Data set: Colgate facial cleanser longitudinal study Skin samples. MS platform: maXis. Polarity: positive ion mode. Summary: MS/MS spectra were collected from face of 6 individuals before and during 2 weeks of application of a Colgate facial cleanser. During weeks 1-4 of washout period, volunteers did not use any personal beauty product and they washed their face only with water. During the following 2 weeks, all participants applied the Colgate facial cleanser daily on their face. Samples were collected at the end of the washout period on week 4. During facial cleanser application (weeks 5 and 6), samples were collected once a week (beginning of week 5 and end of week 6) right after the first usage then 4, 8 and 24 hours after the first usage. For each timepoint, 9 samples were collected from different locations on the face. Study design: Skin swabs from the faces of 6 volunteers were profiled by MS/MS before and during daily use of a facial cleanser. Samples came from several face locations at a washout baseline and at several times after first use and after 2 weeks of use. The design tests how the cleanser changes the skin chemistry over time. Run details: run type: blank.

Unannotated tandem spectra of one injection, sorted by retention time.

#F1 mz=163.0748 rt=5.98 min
m/z,intensidade
163.074,100
105.501,3
105.031,14

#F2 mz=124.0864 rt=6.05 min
m/z,intensidade
124.084,100
123.959,18
123.090,11

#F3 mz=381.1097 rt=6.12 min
m/z,intensidade
381.112,100
379.148,11
365.264,10
355.267,14
343.266,9
341.107,10
340.154,5
329.194,21
279.162,22
233.142,11
195.106,19
172.103,17

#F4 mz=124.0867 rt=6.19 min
m/z,intensidade
124.089,100
123.968,33

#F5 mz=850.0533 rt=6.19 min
m/z,intensidade
850.047,39
848.034,7
809.003,20
808.000,100
767.981,9
676.998,8
675.989,8
655.990,11
563.960,12
503.325,7
451.961,6
391.935,6
365.135,8
329.135,7
310.198,7
300.115,6
265.134,6
260.206,7
251.248,7
248.207,7
247.103,8
107.085,8

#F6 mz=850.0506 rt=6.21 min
m/z,intensidade
850.050,35
848.509,7
847.451,9
829.548,10
809.021,18
808.010,100
691.450,7
676.024,8
675.977,27
659.329,7
583.986,12
564.972,7
523.362,8
506.289,10
495.275,8
379.252,7
359.958,11
328.206,7
319.932,10
275.202,7
246.926,8
221.958,9

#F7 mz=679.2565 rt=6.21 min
m/z,intensidade
677.429,10
677.389,11
659.412,12
658.438,7
640.413,7
505.309,9
487.351,7
367.207,8
367.145,9
366.142,23
365.141,100
339.110,7
338.151,6
337.107,16
336.201,16
313.143,7
287.106,7
251.126,7
249.112,9
229.164,7
215.175,10
175.146,7

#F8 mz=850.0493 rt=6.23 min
m/z,intensidade
850.045,29
847.533,7
808.996,28
808.006,100
779.462,8
775.545,9
675.987,17
605.368,7
563.980,11
543.966,7
471.946,10
431.950,18
419.208,7
365.259,7
351.168,8
297.931,7
295.171,8
248.915,15
248.301,10
236.956,8
227.938,8
175.072,7

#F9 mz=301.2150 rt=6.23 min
m/z,intensidade
240.235,43
199.071,78
185.128,81
168.142,84
113.057,100

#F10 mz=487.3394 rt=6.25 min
m/z,intensidade
487.334,100
485.325,21
467.353,15
442.158,8
435.352,13
434.301,15
407.221,12
402.226,9
393.293,9
392.212,13
345.239,17
345.204,20
331.187,13
285.094,10
247.083,9
205.177,9
199.149,12
191.121,11
188.074,13
184.070,12
133.088,21
93.067,11

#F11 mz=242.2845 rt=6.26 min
m/z,intensidade
242.288,100
202.184,2
202.112,3
201.182,14
195.145,4
183.176,3
177.979,3
157.977,3
95.089,4

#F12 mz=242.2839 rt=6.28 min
m/z,intensidade
242.288,100
219.199,5
207.131,4
202.184,4
201.184,24
183.174,20
181.167,2
145.121,3
109.105,3
103.076,3
97.098,4
89.062,5

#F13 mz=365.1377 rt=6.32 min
m/z,intensidade
363.258,61
363.223,84
345.282,92
329.230,47
297.173,83
287.229,72
263.248,42
261.048,75
260.840,43
250.158,43
243.085,58
217.190,80
211.153,44
194.191,57
189.168,65
166.091,46
165.094,100
159.121,48
125.059,51
124.085,51
119.087,69
83.089,79

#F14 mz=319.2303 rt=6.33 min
m/z,intensidade
317.207,100
297.191,62
191.141,86
149.059,95

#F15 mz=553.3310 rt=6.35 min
m/z,intensidade
553.331,100
537.380,12
519.273,14
409.219,14
395.232,17
354.272,11
351.221,10
335.218,12
311.252,10
308.832,13
268.154,11
259.162,12
249.113,13
245.145,14
201.139,15
179.109,10
175.074,13
162.102,15
139.116,11
137.134,19
133.072,15
97.083,11

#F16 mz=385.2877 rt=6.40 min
m/z,intensidade
383.291,99
383.247,53
383.204,35
383.169,58
367.196,53
349.271,91
311.160,67
303.172,58
283.156,86
245.112,58
209.167,97
191.144,100
181.080,86
137.131,59
97.105,79

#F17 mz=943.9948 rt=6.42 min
m/z,intensidade
944.005,100
941.520,13
795.424,9
794.532,10
710.462,14
697.396,14
663.172,10
646.399,11
627.313,13
622.409,9
587.358,12
578.404,17
509.294,9
502.235,9
494.296,23
463.244,15
385.215,11
352.201,13
327.242,14
265.148,19
248.146,9
155.108,22

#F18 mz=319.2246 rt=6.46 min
m/z,intensidade
317.139,58
279.223,22
274.122,43
251.116,99
207.130,57
185.135,100
169.194,66

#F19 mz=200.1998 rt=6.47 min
m/z,intensidade
200.200,100
155.100,10

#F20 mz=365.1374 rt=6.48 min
m/z,intensidade
363.334,28
363.308,11
363.247,100
361.258,8
360.685,6
345.290,7
343.216,13
340.148,11
326.022,15
205.163,18
195.114,7
191.185,17
137.090,22
89.057,18

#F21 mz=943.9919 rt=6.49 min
m/z,intensidade
943.994,100
941.606,19
940.564,24
844.504,18
766.360,15
719.473,16
672.391,17
645.450,18
561.357,20
475.309,26
471.310,20
427.976,14
426.240,25
396.294,17
339.214,15
333.135,15
319.089,23
286.984,14
283.099,15
265.143,42
259.210,19
179.063,17

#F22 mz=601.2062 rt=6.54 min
m/z,intensidade
601.197,100
599.412,13
599.362,7
565.327,7
559.408,14
523.363,18
503.289,7
479.168,15
423.230,8
416.257,10
415.291,9
415.256,10
414.226,7
382.097,13
381.100,28
364.395,8
262.965,10
254.164,6
245.125,9
233.077,15
189.119,13
163.083,12

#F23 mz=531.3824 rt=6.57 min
m/z,intensidade
531.381,100
529.351,27
510.174,5
431.145,5
409.340,6
401.307,6
376.243,7
371.249,5
355.260,7
334.133,6
300.095,5
292.193,7
291.195,7
287.185,5
275.205,6
267.092,7
248.139,7
199.095,7
187.153,9
185.082,5
171.149,6
97.067,6

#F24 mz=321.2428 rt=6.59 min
m/z,intensidade
321.239,100
319.226,6
305.272,8
299.133,17
293.183,12
247.175,16
239.182,15
165.131,16
123.122,16

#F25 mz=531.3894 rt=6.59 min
m/z,intensidade
531.391,100
529.362,13
516.340,3
493.360,2
413.273,3
389.262,3
382.286,3
376.252,3
355.258,3
328.210,3
323.228,3
299.210,3
296.127,3
237.179,2
233.148,3
227.136,5
212.115,3
184.086,5
167.108,3
133.099,4
123.114,4
110.071,5

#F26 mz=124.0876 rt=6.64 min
m/z,intensidade
124.089,100
107.085,12

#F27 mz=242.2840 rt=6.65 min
m/z,intensidade
242.286,100
223.126,4
217.080,5
200.201,14
196.203,6
159.126,5
139.107,3

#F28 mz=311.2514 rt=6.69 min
m/z,intensidade
293.261,91
271.265,39
247.201,74
230.143,77
213.083,52
212.090,72
209.114,56
183.143,100
155.107,90
139.061,67

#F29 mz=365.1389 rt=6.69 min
m/z,intensidade
363.235,69
323.271,63
309.194,29
305.239,41
167.107,100

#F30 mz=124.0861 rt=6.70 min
m/z,intensidade
124.087,100
115.965,10

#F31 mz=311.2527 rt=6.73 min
m/z,intensidade
311.251,100
309.204,22
309.137,5
309.089,22
304.274,6
293.250,13
255.229,14
251.132,17
233.154,18
208.212,20

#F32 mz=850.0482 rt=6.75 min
m/z,intensidade
850.053,35
847.509,13
809.007,30
807.998,100
675.981,25
655.963,9
589.471,9
588.468,8
563.963,32
521.009,13
456.947,12
411.959,9
399.284,11
359.944,16
323.956,11
299.925,11
291.207,12
288.929,13
256.968,8
249.898,10
229.143,11
209.192,11

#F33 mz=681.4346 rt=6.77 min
m/z,intensidade
681.441,100
679.464,9
679.414,12
678.432,6
665.400,5
664.454,4
663.426,4
661.456,4
539.333,4
493.328,5
325.193,4
325.094,3
324.223,3
293.179,3
285.220,3
277.208,6
267.181,3
249.165,3
241.164,4
225.165,4
211.127,3
163.073,4

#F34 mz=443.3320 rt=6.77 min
m/z,intensidade
443.338,100
389.197,10
389.173,13
380.858,4
371.161,20
357.135,6
348.260,5
343.154,9
334.119,7
315.104,16
299.266,5
287.106,14
283.259,5
277.051,8
259.032,5
238.188,5
197.116,5
185.136,10
179.078,10
173.088,6
97.101,6
91.044,4

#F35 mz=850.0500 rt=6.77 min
m/z,intensidade
850.047,26
848.533,10
848.480,7
847.513,17
846.512,15
809.005,22
807.998,100
786.442,8
675.975,20
590.481,8
589.467,10
547.359,8
543.967,13
474.285,9
320.940,8
287.980,7
277.099,7
245.933,8
227.138,13
223.144,11
199.139,9
101.071,8

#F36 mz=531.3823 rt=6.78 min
m/z,intensidade
531.388,100
529.357,17
469.333,9
459.305,7
422.296,7
287.207,7
280.167,11
277.154,8
255.161,7
254.136,7
249.174,8
247.170,8
237.173,9
234.201,10
217.147,8
213.178,11
206.169,12
203.079,9
195.007,7
187.160,7
95.087,8
95.053,8

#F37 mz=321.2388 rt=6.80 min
m/z,intensidade
321.238,100
305.238,9
303.293,21
303.225,11
262.191,17
152.098,15
145.083,6

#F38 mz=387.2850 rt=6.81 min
m/z,intensidade
387.286,100
385.271,9
385.183,7
371.283,7
369.332,7
324.308,5
311.237,5
310.282,8
223.154,5

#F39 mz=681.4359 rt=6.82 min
m/z,intensidade
681.436,100
679.480,2
679.448,3
679.388,4
678.488,4
678.455,4
665.450,2
663.407,3
642.443,2
537.322,2
494.342,2
493.319,2
465.343,2
400.239,2
367.221,2
293.223,2
290.213,2
227.131,3
201.133,2
195.114,2
135.084,2
109.066,2

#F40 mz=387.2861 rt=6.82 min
m/z,intensidade
387.290,100
385.296,7
385.242,6
384.872,7
288.176,1
265.219,7
193.127,8
123.077,4
99.046,6
89.038,9

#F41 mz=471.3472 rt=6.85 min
m/z,intensidade
471.341,100
469.330,8
469.292,14
454.338,10
453.315,6
451.365,11
431.382,15
417.258,13
407.322,13
395.386,5
392.343,11
384.318,5
360.201,18
293.248,10
290.152,13
254.127,11
232.150,18
231.135,13
223.109,13
212.044,18
163.075,14
157.082,14

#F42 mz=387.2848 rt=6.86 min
m/z,intensidade
387.286,100
385.277,7
385.246,7
370.260,6
369.274,7
368.307,5
285.135,4
257.117,5
250.221,8
227.133,6
197.139,9
129.056,8
95.081,9

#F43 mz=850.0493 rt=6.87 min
m/z,intensidade
850.054,44
847.480,15
809.023,9
807.999,100
676.988,7
675.976,19
664.317,8
655.986,14
563.958,9
554.026,11
552.368,7
539.289,8
462.233,7
391.925,7
317.943,8
312.128,10
291.149,8
264.159,8
245.129,11
227.125,8
133.068,11
94.045,7

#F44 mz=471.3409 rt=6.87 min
m/z,intensidade
471.343,100
469.297,8
453.333,15
423.330,15
413.384,6
411.330,6
365.206,8
311.140,6
278.186,7
267.088,9
249.186,6
242.070,11
225.150,6
220.038,9
215.182,10
203.188,10
186.099,6
185.124,7
158.969,6
142.949,7
141.087,9
133.982,11

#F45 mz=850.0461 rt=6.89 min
m/z,intensidade
850.049,50
848.524,14
809.973,8
809.004,25
807.999,100
796.464,7
679.506,7
675.995,7
587.308,7
563.980,16
517.372,7
491.312,7
439.226,7
411.938,13
405.240,9
367.106,10
320.923,10
286.114,7
267.123,7
267.023,10
235.168,7
207.137,7

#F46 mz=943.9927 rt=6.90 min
m/z,intensidade
943.992,100
941.548,18
940.488,21
923.544,18
733.447,17
688.429,18
631.396,19
618.419,20
580.336,23
528.298,17
506.351,18
496.360,21
473.232,18
364.259,19
354.197,24
321.223,17
259.170,20
246.134,20
239.134,27
235.105,23
203.145,26
125.059,20

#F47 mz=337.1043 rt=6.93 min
m/z,intensidade
337.104,100
335.259,6
335.217,12
335.152,4
321.185,5
319.317,4
319.274,3
319.253,4
228.882,2
190.124,5
167.103,4
164.157,4
135.110,5

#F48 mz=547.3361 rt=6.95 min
m/z,intensidade
547.333,13
545.402,19
545.356,14
509.273,13
498.371,6
489.302,11
488.303,44
487.296,83
432.249,25
431.232,58
376.176,16
375.173,100
337.124,6
320.114,6
319.108,28
311.188,7
265.197,6
264.070,11
263.047,34
233.185,6
160.118,6
97.068,7

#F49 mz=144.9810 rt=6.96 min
m/z,intensidade
144.983,100
135.965,12
132.965,20
121.966,98
103.955,12

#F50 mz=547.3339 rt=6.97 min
m/z,intensidade
545.417,7
545.342,18
509.266,17
489.298,8
488.303,26
487.297,100
432.246,10
431.232,36
376.174,29
375.174,62
373.234,4
320.105,11
319.114,28
278.198,6
264.052,5
263.048,20
228.136,4
186.135,4
161.131,5
123.080,5
119.085,5
97.099,6

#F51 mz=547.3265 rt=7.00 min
m/z,intensidade
545.397,12
545.352,12
509.270,24
489.300,6
488.300,28
487.413,8
487.295,91
431.229,57
397.212,6
393.179,8
391.291,6
377.182,6
376.176,32
375.172,100
320.109,17
319.111,61
277.178,5
265.056,5
264.039,6
263.048,58
252.063,6
208.174,7

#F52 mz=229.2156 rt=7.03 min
m/z,intensidade
229.218,100
227.180,4
192.153,3
163.129,4
145.119,5
103.074,5
88.076,5
85.100,7
83.087,4

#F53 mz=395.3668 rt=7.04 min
m/z,intensidade
395.372,100
335.256,9
287.264,8
270.239,8
247.233,8
246.910,7
237.183,8
227.192,9
213.159,7
211.109,7
179.182,7
160.115,8
159.114,9
152.043,8
149.139,7
148.131,10
147.115,7
133.103,13
131.090,8
111.118,17
109.098,7
95.085,10

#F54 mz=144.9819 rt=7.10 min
m/z,intensidade
144.980,100
123.076,5
122.967,12
121.965,95

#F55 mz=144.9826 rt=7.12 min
m/z,intensidade
144.981,61
131.963,17
122.966,7
121.966,100
119.858,4
103.953,19

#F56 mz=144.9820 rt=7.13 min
m/z,intensidade
144.981,91
131.962,17
121.964,100
103.954,5

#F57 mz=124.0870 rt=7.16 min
m/z,intensidade
124.086,100
115.578,1

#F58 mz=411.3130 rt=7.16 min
m/z,intensidade
409.165,60
396.357,100
325.274,76
297.219,80
289.127,41
281.222,66
257.035,61
240.097,79
239.171,64
209.113,54
172.060,69
171.118,84
141.091,99

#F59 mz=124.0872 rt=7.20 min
m/z,intensidade
124.086,100
123.959,12

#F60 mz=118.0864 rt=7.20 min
m/z,intensidade
118.087,100
102.984,4

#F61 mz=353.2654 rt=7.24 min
m/z,intensidade
353.261,100
351.234,4
335.115,4
332.303,8
331.300,6
319.297,6
315.156,5
313.288,6
295.296,3
255.212,5
230.144,5
217.154,6
173.099,7
99.078,3

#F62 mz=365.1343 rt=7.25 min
m/z,intensidade
363.234,82
363.156,90
362.433,15
307.153,62
305.234,100
299.213,42
293.138,91
287.246,77
189.150,33
174.988,51
165.123,63
123.080,46
120.069,23

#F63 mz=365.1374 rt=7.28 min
m/z,intensidade
365.134,100
363.292,10
363.216,12
327.250,14
305.159,11
210.035,10
188.969,14
